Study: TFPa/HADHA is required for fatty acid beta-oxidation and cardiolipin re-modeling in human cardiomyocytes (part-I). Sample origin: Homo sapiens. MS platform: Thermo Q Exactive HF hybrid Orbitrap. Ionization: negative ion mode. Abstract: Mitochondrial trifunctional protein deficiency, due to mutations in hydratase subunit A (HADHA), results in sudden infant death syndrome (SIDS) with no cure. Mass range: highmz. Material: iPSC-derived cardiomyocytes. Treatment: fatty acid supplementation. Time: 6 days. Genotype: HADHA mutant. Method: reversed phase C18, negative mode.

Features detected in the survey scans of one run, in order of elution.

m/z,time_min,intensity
1912.236,0.61,2.7e4
1560.025,0.62,2.1e4
1546.011,0.62,1.7e4
1875.257,0.62,3.0e4
1561.028,0.63,2.2e4
1911.233,0.63,1.9e4
1547.013,0.63,1.6e4
1535.981,0.64,5.4e4
1913.236,0.64,2.2e4
1438.816,1.20,4.1e4
1417.837,1.20,2.5e4
1416.835,1.21,3.2e4
1589.047,1.67,1.8e4
1360.017,3.11,7.9e4
1366.037,3.11,3.5e4
1465.985,3.11,2.6e4
1217.771,3.11,2.2e4
1442.027,3.11,2.2e4
1241.732,3.11,2.1e4
1377.989,3.11,2.0e4
1354.002,3.11,1.8e4
1666.276,3.11,1.8e4
1472.002,3.11,1.6e4
1278.014,3.11,1.1e5
1284.031,3.11,8.4e4
1202.029,3.11,6.6e4
1584.267,3.11,3.3e4
1324.026,3.11,2.9e4
1295.987,3.11,2.5e4
1318.007,3.11,2.4e4
1502.264,3.11,2.2e4
1242.021,3.11,2.2e4
1262.043,3.11,2.2e4
1508.282,3.11,2.0e4
1383.977,3.11,2.0e4
1389.995,3.11,1.8e4
1590.287,3.11,1.7e4
1213.984,3.11,1.7e4
1215.630,3.32,4.6e4
1247.323,3.32,3.3e4
1785.724,3.32,3.0e4
1809.703,3.32,3.0e4
1210.549,3.32,2.2e4
1517.501,3.32,2.2e4
1834.724,3.32,2.2e4
1479.985,3.32,1.7e4
1219.656,3.34,3.5e4
1871.760,3.34,5.6e4
1379.990,3.34,1.6e4
1786.728,3.35,3.3e4
1808.700,3.35,7.7e4
1247.323,3.35,3.1e4
1209.546,3.35,2.3e4
1223.562,3.35,1.6e4
1517.500,3.35,2.4e4
1636.012,3.62,1.5e4
1612.009,3.63,2.4e4
1637.016,3.63,1.7e4
1585.996,3.63,4.3e4
1561.997,3.63,3.7e4
1540.015,3.63,3.3e4
1225.664,3.67,3.5e4
1271.688,3.67,2.2e4
1331.713,3.67,2.0e4
1249.708,3.68,8.4e4
1213.747,3.71,3.0e4
1214.750,3.73,2.1e4
1835.648,3.74,2.1e4
1472.348,3.75,2.1e4
1323.684,3.76,1.6e4
1719.860,3.76,1.6e4
1231.653,3.76,4.6e4
1271.664,3.76,3.9e4
1277.675,3.76,3.8e4
1331.686,3.76,3.1e4
1269.621,3.76,2.1e4
1616.048,3.76,1.9e4
1236.685,3.77,9.5e4
1291.674,3.77,6.1e4
1249.681,3.77,5.4e4
1994.214,3.77,4.8e4
1640.046,3.77,4.6e4
1294.651,3.77,3.6e4
1313.652,3.77,2.5e4
1664.037,3.77,2.2e4
1318.687,3.77,2.1e4
1253.635,3.77,2.0e4
1207.627,3.77,2.0e4
1223.178,3.77,1.6e4
1383.709,3.77,1.6e4
1572.963,3.77,1.5e4
1301.701,3.77,6.0e4
1337.699,3.77,4.3e4
1972.230,3.77,4.0e4
1241.677,3.77,2.6e4
1397.725,3.77,2.4e4
1516.842,3.77,2.3e4
1353.672,3.77,1.9e4
1638.032,3.77,1.7e4
1258.676,3.77,1.7e4
1373.682,3.77,1.6e4
1267.626,3.77,2.4e4
1272.667,3.77,2.4e4
1662.029,3.77,3.5e4
1217.653,3.77,1.7e4
1295.651,3.78,2.0e4
1492.014,3.84,4.0e4
1513.995,3.84,3.7e4
1542.030,3.84,1.2e5
1564.012,3.84,1.0e5
1621.969,3.84,1.9e4
1648.989,3.84,1.8e4
1259.728,3.84,1.7e4
1593.049,3.85,1.0e5
1614.027,3.85,9.4e4
1671.986,3.85,2.4e4
1646.018,3.85,1.8e4
1615.031,3.85,9.6e4
1672.989,3.85,2.7e4
1696.036,3.85,1.9e4
1699.012,3.85,1.8e4
1640.045,3.87,4.8e4
1698.021,3.87,1.6e4
1668.075,3.88,1.5e4
1666.065,3.88,2.4e4
1644.080,3.89,3.4e4
1701.024,3.89,2.7e4
1698.047,3.89,3.4e4
1540.009,3.89,2.8e4
1638.028,3.89,2.3e4
1674.012,3.90,3.9e4
1716.023,3.90,2.1e4
1588.008,3.90,8.9e4
1518.028,3.90,5.6e4
1670.009,3.90,4.2e4
1685.973,3.90,2.8e4
1708.959,3.90,2.3e4
1235.728,3.90,2.1e4
1634.002,3.90,2.1e4
1746.006,3.90,1.6e4
1624.987,3.90,9.4e4
1651.005,3.90,8.3e4
1642.026,3.90,4.6e4
1731.046,3.90,4.0e4
1663.998,3.90,3.3e4
1583.003,3.90,2.6e4
1724.023,3.90,2.6e4
1384.920,3.90,2.6e4
1705.965,3.90,2.5e4
1752.023,3.90,2.1e4
1609.989,3.90,1.9e4
1581.035,3.91,5.7e4
1730.041,3.91,3.9e4
1707.969,3.91,2.2e4
1732.032,3.91,1.8e4
1726.035,3.91,1.6e4
1610.988,3.91,1.5e4
1672.028,3.91,5.0e4
1645.968,3.91,1.9e4
1694.014,3.91,1.8e4
1623.984,3.92,1.0e5
1580.034,3.92,6.5e4
1602.009,3.92,4.4e4
1612.004,3.92,2.5e4
1748.012,3.92,1.9e4
1733.000,3.92,1.8e4
1579.026,3.92,1.7e4
1702.042,3.92,3.4e4
1407.009,3.92,2.9e4
1709.977,3.94,2.7e4
1788.047,3.95,1.7e4
1676.024,3.95,5.7e4
1493.008,3.95,3.8e4
1575.008,3.95,1.6e4
1711.992,3.95,2.3e4
1734.030,3.96,3.2e4
1877.982,3.96,2.9e4
1771.972,3.96,1.7e4
1795.983,3.96,1.0e5
1666.030,3.96,9.9e4
1760.009,3.96,7.9e4
1688.010,3.96,5.6e4
1691.038,3.96,5.3e4
1814.017,3.96,4.7e4
1842.011,3.96,4.6e4
1835.996,3.96,4.3e4
1902.040,3.96,4.3e4
1753.995,3.96,3.5e4
1858.978,3.96,2.9e4
1817.977,3.96,2.7e4
1896.023,3.96,2.6e4
1905.012,3.96,2.4e4
1855.953,3.96,1.8e4
1853.938,3.96,1.7e4
1920.005,3.96,1.6e4
1775.984,3.96,1.6e4
1918.003,3.96,1.9e4
1610.038,3.96,1.8e4
1873.978,3.96,1.6e4
1772.979,3.97,1.8e4
